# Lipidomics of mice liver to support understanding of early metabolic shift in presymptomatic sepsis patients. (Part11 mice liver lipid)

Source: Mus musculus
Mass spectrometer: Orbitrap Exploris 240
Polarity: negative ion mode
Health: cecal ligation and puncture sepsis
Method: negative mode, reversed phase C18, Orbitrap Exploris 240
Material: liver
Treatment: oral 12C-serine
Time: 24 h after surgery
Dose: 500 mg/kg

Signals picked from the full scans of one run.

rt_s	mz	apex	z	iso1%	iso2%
583	992.505	5.8e4	-	-	-
583	981.540	5.7e4	-	-	-
583	1113.505	5.7e4	-	-	-
583	867.568	5.1e4	-	-	-
584	953.517	1.6e5	-	-	-
584	922.506	1.5e5	-	-	-
584	1114.507	1.4e5	-	-	-
584	1054.542	9.5e4	1	36	-
584	972.509	8.5e4	1	81	-
584	1004.458	8.3e4	-	-	-
584	1000.523	6.7e4	-	-	-
584	977.470	6.5e4	-	-	-
585	905.523	1.2e5	-	-	-
585	942.487	9.9e4	-	-	-
585	1084.554	8.5e4	-	-	-
585	344.135	8.0e4	-	-	-
585	1035.484	5.6e4	-	-	-
585	848.497	2.5e5	1	52	46
585	492.361	1.1e5	-	-	-
585	1068.511	8.9e4	-	-	-
585	1074.527	6.9e4	-	-	-
585	1188.512	5.5e4	1	98	-
586	994.501	1.2e5	-	-	-
586	1051.460	1.1e5	1	43	-
586	908.558	7.0e4	-	-	-
586	1119.446	6.8e4	1	74	-
586	1041.523	6.7e4	-	-	-
586	994.439	6.3e4	-	-	-
586	1046.448	5.9e4	-	-	-
587	1120.524	1.9e5	-	-	-
587	913.552	1.1e5	-	-	-
587	1034.479	8.5e4	-	-	-
587	1136.498	7.0e4	1	65	-
587	449.312	6.1e4	-	-	-
587	1059.493	5.5e4	-	-	-
587	805.104	5.5e4	-	-	-
587	803.105	6.9e4	-	-	-
587	1005.465	6.5e4	1	58	-
587	1122.530	5.2e4	-	-	-
588	504.135	9.9e4	-	-	-
